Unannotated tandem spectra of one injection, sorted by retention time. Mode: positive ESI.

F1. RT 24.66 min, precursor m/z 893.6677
Tall:
893.6666
Short:
891.6298

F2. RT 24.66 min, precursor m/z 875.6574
Tall:
875.6563

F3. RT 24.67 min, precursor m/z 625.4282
Tall:
625.4280

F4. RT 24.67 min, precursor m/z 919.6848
Tall:
919.6821

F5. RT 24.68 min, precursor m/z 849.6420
Tall:
849.6407
Short:
265.9624; 625.4292; 226.9515; 625.9310; 90.9767

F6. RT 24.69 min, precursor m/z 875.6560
Tall:
875.6564

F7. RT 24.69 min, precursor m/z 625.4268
Tall:
625.4279

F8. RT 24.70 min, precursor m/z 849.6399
Tall:
849.6403
Short:
265.9616; 625.4282; 647.4382; 226.9514; 625.9277

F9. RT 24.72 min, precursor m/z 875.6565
Tall:
875.6567

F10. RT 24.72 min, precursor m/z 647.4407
Tall:
647.4406
Short:
644.9422; 309.2780

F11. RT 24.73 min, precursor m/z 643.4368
Tall:
643.4363
Short:
309.2792; 307.2642; 265.9625; 304.9724

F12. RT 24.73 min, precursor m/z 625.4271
Tall:
625.4277

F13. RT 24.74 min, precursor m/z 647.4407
Tall:
647.4414
Short:
309.2797; 307.2630; 644.9432

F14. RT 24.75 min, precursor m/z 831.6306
Tall:
831.6315

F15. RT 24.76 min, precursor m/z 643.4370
Tall:
643.4372
Medium:
309.2792
Short:
307.2635; 265.9619; 308.2674

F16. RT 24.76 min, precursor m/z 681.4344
Tall:
647.4412; 647.9432; 648.4445
Medium:
648.9460
Short:
649.4474

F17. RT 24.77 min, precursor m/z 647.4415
Tall:
647.4408
Short:
309.2790; 307.2635

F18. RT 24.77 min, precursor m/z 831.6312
Tall:
831.6303

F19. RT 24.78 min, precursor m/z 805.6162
Tall:
805.6148
Short:
647.4410; 647.9427; 648.4439; 634.4330; 669.9555; 669.4528

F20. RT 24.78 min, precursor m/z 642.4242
Tall:
642.4230
Short:
309.2788; 307.2626; 310.2803; 265.9627

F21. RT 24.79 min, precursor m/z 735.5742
Tall:
735.5730
Medium:
647.4391; 647.9415
Short:
669.4548; 648.4446; 669.9551; 634.4318; 670.4556

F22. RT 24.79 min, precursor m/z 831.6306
Tall:
831.6304

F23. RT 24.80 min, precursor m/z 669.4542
Tall:
669.4533
Short:
634.4321; 634.9348; 309.2780; 307.2633

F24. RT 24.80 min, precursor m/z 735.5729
Tall:
735.5726
Short:
669.4537; 669.9545; 647.4409; 647.9416; 670.4573; 648.4396

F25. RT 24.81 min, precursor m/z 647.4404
Tall:
647.4410
Short:
309.2798

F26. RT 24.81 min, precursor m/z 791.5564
Tall:
791.5573
Medium:
669.4535
Short:
669.9583; 670.4555; 789.5331

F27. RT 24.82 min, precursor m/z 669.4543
Tall:
669.4542
Short:
309.2782; 307.2633; 666.9588

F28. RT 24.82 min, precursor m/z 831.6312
Tall:
831.6312

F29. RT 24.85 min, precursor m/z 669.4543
Tall:
669.4546
Short:
309.2793; 307.2639; 666.9561

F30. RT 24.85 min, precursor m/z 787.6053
Tall:
787.6039
Short:
669.4537; 669.9548; 670.4564

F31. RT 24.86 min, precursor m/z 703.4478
Tall:
669.4539; 669.9556; 670.4568
Medium:
670.9580
Short:
226.9505; 647.9432

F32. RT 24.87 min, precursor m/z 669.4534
Tall:
669.4536
Short:
309.2791; 307.2627; 310.2810

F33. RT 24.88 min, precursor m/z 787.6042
Tall:
787.6050
Short:
669.4547; 669.9553

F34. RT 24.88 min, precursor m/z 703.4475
Tall:
669.4542; 669.9561; 670.4576
Short:
670.9584; 226.9525; 671.4589

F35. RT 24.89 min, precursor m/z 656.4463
Tall:
656.4463
Short:
654.4490

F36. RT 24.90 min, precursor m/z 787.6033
Tall:
787.6032
Short:
669.4532

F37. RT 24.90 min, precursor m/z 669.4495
Tall:
669.4528
Short:
309.2782; 307.2620; 310.2813

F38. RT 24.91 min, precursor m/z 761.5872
Tall:
761.5874
Short:
691.9669; 691.4698

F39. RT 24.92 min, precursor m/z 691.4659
Tall:
691.4659
Short:
656.4474; 309.2795; 656.9453; 115.0863; 70.0651; 307.2635; 379.3315

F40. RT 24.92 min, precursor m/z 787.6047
Tall:
787.6037

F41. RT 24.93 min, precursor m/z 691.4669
Tall:
691.4665
Short:
309.2776; 307.2621; 310.2834; 656.4465; 115.0861; 70.0649

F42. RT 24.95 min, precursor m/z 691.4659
Tall:
691.4651
Short:
309.2776; 307.2622; 308.2650

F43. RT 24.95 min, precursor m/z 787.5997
Tall:
787.6025

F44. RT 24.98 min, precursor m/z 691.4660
Tall:
691.4666
Short:
309.2788; 307.2626; 310.2824; 308.2667

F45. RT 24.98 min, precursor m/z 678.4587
Tall:
678.4585
Short:
676.4601; 642.4221; 642.9231; 307.2630

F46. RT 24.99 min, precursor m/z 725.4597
Tall:
691.4662; 691.9682; 692.4690
Short:
692.9704; 693.4756

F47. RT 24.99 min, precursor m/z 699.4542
Tall:
699.4550
Short:
669.4545

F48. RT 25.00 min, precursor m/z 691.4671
Tall:
691.4666
Short:
309.2786; 307.2628; 310.2824; 688.9670

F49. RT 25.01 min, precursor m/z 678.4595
Tall:
678.4581
Short:
676.4606; 642.4236; 283.2625; 642.9255

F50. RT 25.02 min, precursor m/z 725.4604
Tall:
691.4662; 691.9680; 692.4692
Short:
692.9714

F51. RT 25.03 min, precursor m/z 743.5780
Tall:
743.5781
Short:
691.4667; 691.9681; 692.4692; 713.4825; 741.6140

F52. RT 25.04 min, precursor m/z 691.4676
Tall:
691.4669
Short:
309.2786; 307.2634; 688.9703; 310.2813

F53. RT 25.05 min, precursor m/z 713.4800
Tall:
713.4806
Short:
307.2629; 678.4583; 309.2793; 678.9638

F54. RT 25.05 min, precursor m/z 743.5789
Tall:
743.5782
Short:
691.9684; 691.4662; 713.4807

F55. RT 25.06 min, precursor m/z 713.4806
Tall:
713.4796
Short:
309.2784; 307.2638; 678.4596; 265.9633; 129.9871

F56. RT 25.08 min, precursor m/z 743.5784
Tall:
743.5779
Short:
713.4799; 713.9830; 265.9620; 226.9516; 691.4669

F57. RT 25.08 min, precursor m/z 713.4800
Tall:
713.4796
Short:
309.2784; 307.2628

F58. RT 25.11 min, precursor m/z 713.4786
Tall:
713.4794
Short:
309.2778; 307.2635; 310.2815; 95.0854

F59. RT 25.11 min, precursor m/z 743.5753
Tall:
743.5776
Short:
713.4808; 713.9801; 265.9623; 709.4764; 709.9781; 226.9520

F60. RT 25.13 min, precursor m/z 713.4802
Tall:
713.4796
Short:
309.2788; 307.2627; 308.2661; 310.2829

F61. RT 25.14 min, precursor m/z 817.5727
Tall:
817.5712
Medium:
713.9801; 713.4800
Short:
714.4820; 748.5422; 714.9818

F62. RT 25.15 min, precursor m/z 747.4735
Tall:
713.4790; 713.9811; 714.4821
Short:
714.9838; 745.5801; 744.5799; 715.4861

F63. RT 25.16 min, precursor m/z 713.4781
Tall:
713.4789
Short:
309.2782; 307.2629; 710.9827; 310.2818; 308.2655

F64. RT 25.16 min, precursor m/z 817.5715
Tall:
817.5699
Short:
713.4788; 713.9801; 714.4806

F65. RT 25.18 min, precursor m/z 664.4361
Tall:
664.4349
Short:
663.4620

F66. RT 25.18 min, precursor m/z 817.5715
Tall:
817.5726
Short:
713.4795; 713.9843; 714.4847

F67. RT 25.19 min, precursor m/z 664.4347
Tall:
664.4359
Short:
663.4638

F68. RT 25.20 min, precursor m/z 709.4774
Tall:
709.4769
Medium:
309.2778
Short:
307.2631; 255.2322; 310.2819; 265.9612; 707.4907

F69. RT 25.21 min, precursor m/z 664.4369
Tall:
664.4360
Short:
89.0597

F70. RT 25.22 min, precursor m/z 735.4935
Tall:
735.4922
Short:
307.2636; 309.2780; 700.9719; 664.9383

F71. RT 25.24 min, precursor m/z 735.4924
Tall:
735.4919
Short:
309.2790; 307.2628; 664.9358; 665.4375

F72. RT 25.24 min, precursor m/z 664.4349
Tall:
664.4355
Short:
663.4614

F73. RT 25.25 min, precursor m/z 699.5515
Tall:
699.5522; 664.4349
Medium:
664.9378; 665.4395
Short:
665.9410; 226.9510

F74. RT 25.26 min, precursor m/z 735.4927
Tall:
735.4936
Short:
309.2787; 307.2633; 310.2811; 733.5206; 308.2664

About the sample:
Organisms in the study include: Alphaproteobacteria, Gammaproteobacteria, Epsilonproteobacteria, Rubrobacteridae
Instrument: maXis
Sample: method: C18 reversed phase, positive ESI, maXis QToF; material: bacterial cells; extract: acetone extract of biomass
Data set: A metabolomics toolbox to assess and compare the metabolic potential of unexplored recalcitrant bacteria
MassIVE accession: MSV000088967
